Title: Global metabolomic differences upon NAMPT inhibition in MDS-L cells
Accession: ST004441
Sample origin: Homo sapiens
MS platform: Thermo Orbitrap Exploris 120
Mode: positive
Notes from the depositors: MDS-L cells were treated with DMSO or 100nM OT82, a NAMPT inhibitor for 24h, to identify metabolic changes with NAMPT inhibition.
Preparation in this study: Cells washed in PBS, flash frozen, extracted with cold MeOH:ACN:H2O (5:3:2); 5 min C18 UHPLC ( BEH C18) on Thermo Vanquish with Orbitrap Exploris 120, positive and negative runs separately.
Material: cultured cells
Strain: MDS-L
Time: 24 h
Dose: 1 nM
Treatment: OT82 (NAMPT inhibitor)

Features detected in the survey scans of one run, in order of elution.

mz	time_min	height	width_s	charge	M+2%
168.051	0.59	3.5e4	2	-	-
299.258	0.59	3.0e4	32	-	-
305.148	0.60	1.9e5	1	-	-
84.081	0.60	1.9e5	5	-	-
93.602	0.60	1.2e5	4	-	-
85.089	0.60	1.1e5	3	-	-
244.947	0.60	8.1e4	2	-	-
248.090	0.60	6.1e4	2	-	-
124.041	0.60	5.3e4	2	-	-
85.045	0.60	3.9e4	1	-	-
238.431	0.60	3.2e4	20	-	-
147.113	0.60	2.2e5	2	-	-
208.087	0.60	6.9e4	1	-	-
204.957	0.61	4.3e5	2	-	-
304.894	0.61	3.7e5	2	-	-
372.882	0.61	2.0e5	1	-	-
253.910	0.61	2.0e5	1	-	-
306.895	0.61	1.8e5	2	-	-
225.915	0.61	1.6e5	1	-	-
236.907	0.61	1.4e5	2	-	-
275.891	0.61	1.3e5	2	-	-
238.907	0.61	1.1e5	1	-	-
442.870	0.61	9.6e4	2	-	-
349.892	0.61	9.0e4	1	-	-
374.882	0.61	8.7e4	2	-	-
361.890	0.61	8.1e4	1	-	-
307.893	0.61	7.1e4	2	-	-
510.857	0.61	6.8e4	1	-	-
281.905	0.61	6.5e4	1	-	-
308.890	0.61	5.5e4	2	-	-
440.869	0.62	1.9e5	2	-	-
140.068	0.62	1.5e5	2	-	-
477.909	0.62	9.7e4	2	-	-
775.828	0.62	8.0e4	1	-	-
646.833	0.62	5.8e4	2	-	-
206.954	0.62	5.7e4	2	-	-
342.930	0.62	5.4e4	1	-	-
843.816	0.62	5.4e4	1	-	-
139.048	0.62	5.0e4	2	-	-
615.829	0.62	4.1e4	1	-	-
544.894	0.62	3.8e5	2	1	18
748.857	0.62	2.7e5	2	1	-
692.368	0.62	1.0e5	1	-	-
156.042	0.62	7.0e4	2	-	-
699.854	0.62	6.8e4	1	-	-
443.867	0.62	4.7e4	1	-	-
157.084	0.62	4.6e4	3	-	-
457.872	0.62	4.1e4	1	-	-
825.838	0.62	3.9e4	1	-	-
365.194	0.62	4.5e5	4	1	-
612.882	0.62	3.7e5	2	-	-
691.867	0.62	2.7e5	2	-	-
657.873	0.62	2.1e5	2	-	-
623.879	0.62	1.1e5	2	-	-
760.855	0.62	9.5e4	1	-	-
689.864	0.62	9.1e4	1	-	-
195.063	0.62	8.7e4	1	-	-
467.102	0.62	8.0e4	2	-	-
903.816	0.62	7.7e4	1	-	-
658.374	0.62	7.2e4	1	-	-
265.141	0.62	7.2e4	1	-	-
225.205	0.62	6.4e4	2	-	-
293.209	0.62	6.0e4	2	-	-
221.163	0.62	5.1e4	1	-	-
130.142	0.62	4.2e4	4	-	-
752.831	0.63	4.7e5	1	-	-
476.907	0.63	4.4e5	2	-	-
881.321	0.63	4.3e5	1	2	-
684.844	0.63	4.3e5	1	-	-
441.189	0.63	3.9e5	3	-	-
915.314	0.63	3.6e5	1	2	-
725.860	0.63	3.3e5	1	1	-
888.806	0.63	3.2e5	1	-	-
680.869	0.63	3.0e5	2	1	-
816.844	0.63	2.7e5	2	-	-
185.042	0.63	2.5e5	4	-	-
643.365	0.63	2.5e5	1	2	-
861.835	0.63	2.3e5	1	-	-
895.829	0.63	2.3e5	2	-	-
793.848	0.63	2.0e5	2	2	-
827.841	0.63	1.9e5	1	-	-
963.817	0.63	1.6e5	1	-	-
929.823	0.63	1.5e5	1	1	-
270.978	0.63	1.3e5	2	-	-
787.327	0.63	1.3e5	1	2	-
409.921	0.63	1.3e5	2	-	-
767.841	0.63	1.2e5	1	-	-
530.850	0.63	1.2e5	1	-	-
584.861	0.63	1.2e5	1	-	-
135.003	0.63	1.1e5	3	-	-
462.862	0.63	1.1e5	1	-	-
609.371	0.63	1.1e5	1	-	-
835.828	0.63	9.1e4	2	-	-
180.136	0.63	8.1e4	1	-	-
949.309	0.63	2.7e5	1	2	-
166.047	0.63	1.8e5	2	-	-
122.058	0.63	1.6e5	2	-	-
218.186	0.63	1.4e5	2	-	-
256.962	0.63	1.1e5	2	-	-
493.202	0.63	8.5e4	2	-	-
258.899	0.64	2.5e5	2	-	-
600.284	0.64	1.6e5	2	-	-
168.147	0.64	3.1e5	4	-	-
207.972	0.64	2.8e5	1	-	-
263.146	0.64	2.7e5	6	-	-
185.990	0.64	2.4e5	4	-	-
164.008	0.64	1.7e5	4	-	-
160.181	0.64	1.4e5	2	-	-
296.025	0.65	4.6e5	1	-	-
348.835	0.65	4.5e5	1	-	-
246.868	0.65	4.5e5	1	-	-
582.273	0.65	4.0e5	2	-	-
274.043	0.65	3.1e5	1	-	-
72.081	0.65	2.8e5	5	-	-
306.850	0.65	2.2e5	1	-	-
150.932	0.66	4.1e5	1	-	-
522.711	0.66	3.6e5	1	-	-
526.705	0.66	2.8e5	1	-	-
642.622	0.66	2.0e5	1	-	-
654.624	0.66	1.3e5	6	-	-
712.583	0.66	9.6e4	2	-	-
328.802	0.66	4.5e5	1	-	-
396.744	0.66	4.5e5	1	-	-
674.558	0.66	4.3e5	1	-	-
516.656	0.66	4.0e5	1	-	-
574.614	0.66	3.8e5	1	-	-
554.646	0.66	3.5e5	1	-	-
285.996	0.66	3.3e5	2	-	-
672.561	0.66	2.7e5	1	-	-
732.516	0.66	2.6e5	1	-	-
640.625	0.66	2.4e5	1	-	-
222.029	0.66	2.3e5	2	-	-
562.634	0.66	2.3e5	1	-	-
112.896	0.66	4.8e5	2	-	-
212.839	0.66	4.7e5	2	-	-
532.650	0.66	4.7e5	2	-	-
214.836	0.66	4.5e5	2	-	-
142.901	0.66	4.3e5	2	-	-
706.526	0.66	3.9e5	1	-	-
612.561	0.66	3.4e5	1	-	-
750.508	0.66	2.8e5	1	-	-
402.756	0.66	2.7e5	3	-	-
98.920	0.66	2.7e5	2	-	-
452.662	0.66	2.1e5	1	-	-
520.670	0.66	1.9e5	1	-	-
288.769	0.66	1.8e5	1	-	-
752.505	0.66	1.8e5	1	-	-
114.893	0.66	1.8e5	1	-	-
276.789	0.66	1.6e5	1	-	-
100.917	0.66	1.3e5	1	-	-
518.673	0.67	4.9e5	2	-	-
722.487	0.67	4.8e5	1	-	-
460.714	0.67	4.7e5	2	-	-
688.555	0.67	4.7e5	2	-	-
680.503	0.67	4.6e5	1	-	-
284.841	0.67	4.4e5	7	-	-
620.547	0.67	4.4e5	1	-	-
682.500	0.67	4.3e5	1	-	-
416.733	0.67	4.3e5	2	-	-
436.735	0.67	4.2e5	2	-	-
588.612	0.67	4.2e5	1	-	-
648.567	0.67	4.1e5	1	-	-
240.860	0.67	4.1e5	5	-	-
726.481	0.67	4.0e5	1	-	-
378.729	0.67	3.9e5	2	-	-
798.417	0.67	3.8e5	1	-	-
169.058	0.67	3.8e5	2	-	-
358.774	0.67	3.7e5	2	-	-
628.599	0.67	3.6e5	1	-	-
590.609	0.67	3.6e5	2	-	-
568.579	0.67	3.6e5	1	-	-
778.448	0.67	3.5e5	1	-	-
786.437	0.67	3.5e5	1	-	-
502.632	0.67	3.4e5	1	-	-
191.040	0.67	3.3e5	3	-	-
646.570	0.67	3.3e5	1	-	-
378.777	0.67	3.2e5	2	-	-
656.620	0.67	3.2e5	2	-	-
528.656	0.67	3.1e5	1	-	-
748.510	0.67	3.0e5	1	-	-
592.606	0.67	2.9e5	1	-	-
746.514	0.67	2.8e5	1	-	-
740.459	0.67	2.7e5	1	-	-
169.986	0.67	2.7e5	3	-	-
708.523	0.67	2.7e5	1	-	-
844.443	0.67	2.6e5	1	-	-
636.588	0.67	2.5e5	1	-	-
694.546	0.67	2.5e5	1	-	-
864.430	0.67	2.5e5	1	-	-
320.771	0.67	2.4e5	1	-	-
650.565	0.67	2.4e5	1	-	-
716.576	0.67	2.3e5	2	-	-
704.529	0.67	2.3e5	1	-	-
866.426	0.67	2.3e5	1	-	-
182.902	0.67	2.2e5	5	-	-
510.621	0.67	2.2e5	1	-	-
276.836	0.67	2.2e5	4	-	-
714.579	0.67	2.1e5	2	-	-
320.818	0.67	2.1e5	2	-	-
554.602	0.67	2.1e5	1	-	-
